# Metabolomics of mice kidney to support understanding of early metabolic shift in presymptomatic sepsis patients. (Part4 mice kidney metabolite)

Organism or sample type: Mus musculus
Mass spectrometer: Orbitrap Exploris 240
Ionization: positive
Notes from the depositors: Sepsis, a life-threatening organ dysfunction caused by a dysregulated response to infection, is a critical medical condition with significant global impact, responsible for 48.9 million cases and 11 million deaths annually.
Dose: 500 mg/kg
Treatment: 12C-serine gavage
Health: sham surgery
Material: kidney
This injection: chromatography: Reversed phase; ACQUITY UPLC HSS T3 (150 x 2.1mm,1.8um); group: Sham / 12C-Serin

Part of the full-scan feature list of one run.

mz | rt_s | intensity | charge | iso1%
373.245 | 414 | 8.7e5 | - | -
763.637 | 414 | 8.4e5 | - | -
781.213 | 414 | 8.3e5 | - | -
763.441 | 414 | 8.1e5 | - | -
703.191 | 414 | 7.9e5 | - | -
788.447 | 414 | 7.3e5 | - | -
703.293 | 414 | 7.2e5 | - | -
690.015 | 414 | 6.8e5 | - | -
809.084 | 414 | 6.5e5 | 3 | 146
763.838 | 414 | 6.5e5 | - | -
703.388 | 414 | 6.4e5 | - | -
781.104 | 414 | 6.4e5 | 3 | 109
678.557 | 414 | 6.1e5 | - | -
678.756 | 414 | 5.5e5 | - | -
781.546 | 414 | 5.5e5 | - | -
706.382 | 414 | 5.0e5 | - | -
847.442 | 414 | 4.8e5 | - | -
878.988 | 414 | 4.1e5 | - | -
678.157 | 414 | 4.1e5 | - | -
364.223 | 414 | 3.9e5 | - | -
267.132 | 414 | 1.8e6 | - | -
200.128 | 414 | 1.3e6 | - | -
571.068 | 414 | 1.2e6 | 2 | 102
316.223 | 414 | 1.2e6 | - | -
389.219 | 414 | 1.2e6 | - | -
590.631 | 414 | 9.9e5 | 3 | 94
847.944 | 414 | 9.3e5 | 2 | 53
581.326 | 414 | 9.3e5 | 2 | 63
788.592 | 414 | 8.9e5 | - | -
847.693 | 414 | 8.8e5 | 2 | 72
788.303 | 414 | 7.9e5 | - | -
359.229 | 414 | 7.1e5 | - | -
819.442 | 414 | 7.1e5 | 2 | 82
338.205 | 414 | 7.0e5 | - | -
678.358 | 414 | 7.0e5 | - | -
631.338 | 414 | 5.9e5 | - | -
596.581 | 414 | 5.8e5 | - | -
332.218 | 414 | 5.6e5 | - | -
819.691 | 414 | 5.1e5 | - | -
795.442 | 414 | 4.5e5 | - | -
782.420 | 414 | 4.5e5 | - | -
689.890 | 414 | 4.4e5 | - | -
919.684 | 414 | 4.2e5 | - | -
820.082 | 414 | 3.9e5 | - | -
878.612 | 414 | 3.5e5 | - | -
836.426 | 415 | 2.0e6 | 3 | 117
530.355 | 415 | 1.8e6 | - | -
624.751 | 415 | 1.5e6 | - | -
456.282 | 415 | 1.3e6 | - | -
331.163 | 415 | 9.3e5 | - | -
624.551 | 415 | 8.4e5 | - | -
780.685 | 415 | 7.5e5 | - | -
624.952 | 415 | 6.8e5 | - | -
780.942 | 415 | 5.2e5 | 2 | 135
713.675 | 415 | 5.0e5 | - | -
703.587 | 415 | 4.4e5 | - | -
842.455 | 415 | 3.6e5 | - | -
794.770 | 415 | 3.4e5 | - | -
415.304 | 415 | 3.3e5 | - | -
874.972 | 415 | 2.1e5 | - | -
628.368 | 416 | 2.0e6 | - | -
783.461 | 416 | 2.0e6 | 2 | 120
650.349 | 416 | 1.9e6 | - | -
578.377 | 416 | 1.3e6 | 2 | 54
627.171 | 416 | 1.2e6 | - | -
468.743 | 416 | 1.2e6 | - | -
636.695 | 416 | 1.2e6 | 3 | 72
624.351 | 416 | 1.1e6 | - | -
753.909 | 416 | 9.7e5 | 2 | 68
626.969 | 416 | 9.3e5 | - | -
614.330 | 416 | 9.0e5 | - | -
656.356 | 416 | 8.5e5 | - | -
589.067 | 416 | 7.6e5 | - | -
627.571 | 416 | 7.2e5 | - | -
72.081 | 416 | 5.3e5 | - | -
653.329 | 416 | 5.3e5 | - | -
802.418 | 416 | 4.8e5 | - | -
603.330 | 416 | 2.8e5 | - | -
831.461 | 416 | 1.4e6 | 3 | 113
407.229 | 416 | 1.1e6 | - | -
635.399 | 416 | 9.7e5 | 2 | 62
639.364 | 416 | 9.7e5 | 3 | 95
619.327 | 416 | 8.7e5 | - | -
792.085 | 416 | 7.3e5 | 3 | 78
754.159 | 416 | 7.2e5 | - | -
494.795 | 416 | 4.4e5 | - | -
374.229 | 416 | 4.2e5 | - | -
717.398 | 416 | 4.0e5 | - | -
758.385 | 416 | 2.9e5 | - | -
740.413 | 417 | 1.2e6 | 3 | 97
734.910 | 417 | 1.1e6 | - | -
276.181 | 417 | 8.9e5 | - | -
768.283 | 417 | 5.8e5 | - | -
751.391 | 417 | 5.1e5 | - | -
379.249 | 417 | 5.0e5 | - | -
934.519 | 417 | 3.8e5 | - | -
498.804 | 417 | 3.6e5 | - | -
754.659 | 417 | 2.9e5 | - | -
435.260 | 418 | 1.4e6 | - | -
770.927 | 418 | 7.7e5 | - | -
734.657 | 418 | 6.1e5 | 2 | 130
819.627 | 418 | 5.6e5 | - | -
683.025 | 418 | 5.2e5 | 3 | 67
841.431 | 418 | 5.1e5 | - | -
457.243 | 418 | 4.6e5 | - | -
294.179 | 418 | 3.7e5 | - | -
777.933 | 418 | 3.7e5 | - | -
227.175 | 418 | 3.6e5 | - | -
855.237 | 418 | 2.1e5 | - | -
123.055 | 418 | 2.0e5 | - | -
673.177 | 418 | 1.1e6 | - | -
933.350 | 418 | 6.4e5 | - | -
789.759 | 418 | 4.8e5 | - | -
673.579 | 418 | 4.3e5 | - | -
719.426 | 419 | 1.8e6 | 2 | 87
672.977 | 419 | 1.0e6 | - | -
437.274 | 419 | 9.5e5 | - | -
933.524 | 419 | 8.0e5 | - | -
346.234 | 419 | 7.6e5 | - | -
933.463 | 419 | 7.2e5 | - | -
933.407 | 419 | 6.2e5 | - | -
589.983 | 419 | 5.2e5 | 3 | 74
735.414 | 419 | 4.9e5 | - | -
745.398 | 419 | 3.7e5 | - | -
702.900 | 419 | 3.5e5 | - | -
755.093 | 419 | 2.9e5 | - | -
610.304 | 419 | 2.4e5 | - | -
408.250 | 419 | 2.4e5 | - | -
311.142 | 420 | 7.6e5 | - | -
700.375 | 420 | 4.4e5 | - | -
624.367 | 420 | 3.4e5 | - | -
725.589 | 420 | 2.1e5 | - | -
826.769 | 420 | 2.0e6 | 3 | 97
763.249 | 420 | 1.8e6 | - | -
763.557 | 420 | 1.8e6 | - | -
763.173 | 420 | 1.7e6 | - | -
618.098 | 420 | 1.7e6 | 2 | 94
902.019 | 420 | 1.6e6 | - | -
902.110 | 420 | 1.5e6 | - | -
826.686 | 420 | 1.4e6 | 3 | 149
827.184 | 420 | 1.4e6 | - | -
901.928 | 420 | 1.3e6 | - | -
708.803 | 420 | 1.3e6 | - | -
708.946 | 420 | 1.3e6 | - | -
823.795 | 420 | 1.2e6 | 3 | 124
901.838 | 420 | 1.2e6 | - | -
763.633 | 420 | 1.1e6 | - | -
709.017 | 420 | 1.1e6 | - | -
320.207 | 420 | 9.8e5 | - | -
826.604 | 420 | 8.7e5 | - | -
708.733 | 420 | 8.6e5 | - | -
763.096 | 420 | 8.3e5 | - | -
827.268 | 420 | 8.1e5 | - | -
708.875 | 420 | 7.3e5 | - | -
213.160 | 420 | 7.2e5 | - | -
902.202 | 420 | 6.9e5 | - | -
708.661 | 420 | 4.2e5 | - | -
557.283 | 420 | 4.1e5 | - | -
745.911 | 420 | 3.8e5 | - | -
905.987 | 420 | 3.7e5 | - | -
767.392 | 420 | 3.5e5 | - | -
831.426 | 420 | 3.2e5 | - | -
724.789 | 420 | 3.2e5 | - | -
726.401 | 420 | 2.8e5 | - | -
767.625 | 420 | 2.4e5 | - | -
744.900 | 420 | 2.1e5 | - | -
760.824 | 421 | 1.8e6 | - | -
318.181 | 421 | 1.6e6 | - | -
760.622 | 421 | 1.5e6 | - | -
761.024 | 421 | 1.5e6 | - | -
763.711 | 421 | 1.1e6 | - | -
352.166 | 421 | 1.1e6 | - | -
625.607 | 421 | 1.0e6 | - | -
113.060 | 421 | 8.4e5 | - | -
760.425 | 421 | 8.1e5 | - | -
724.544 | 421 | 8.0e5 | - | -
761.223 | 421 | 7.2e5 | - | -
299.110 | 421 | 6.7e5 | - | -
724.399 | 421 | 6.5e5 | - | -
901.660 | 421 | 6.2e5 | - | -
901.747 | 421 | 6.1e5 | - | -
845.133 | 421 | 4.8e5 | - | -
724.256 | 421 | 4.7e5 | - | -
724.684 | 421 | 4.5e5 | - | -
727.746 | 421 | 3.4e5 | 3 | 123
684.363 | 421 | 3.0e5 | - | -
855.573 | 421 | 2.9e5 | - | -
89.060 | 421 | 2.6e5 | - | -
780.420 | 421 | 2.6e5 | - | -
84.960 | 421 | 2.2e5 | - | -
585.373 | 422 | 1.9e6 | - | -
626.949 | 422 | 1.8e6 | 1 | 16
627.551 | 422 | 1.5e6 | - | -
627.751 | 422 | 7.8e5 | - | -
227.212 | 422 | 7.6e5 | - | -
625.355 | 422 | 7.5e5 | 2 | 79
390.740 | 422 | 7.3e5 | - | -
747.221 | 422 | 6.2e5 | - | -
753.657 | 422 | 5.8e5 | - | -
789.429 | 422 | 5.7e5 | - | -
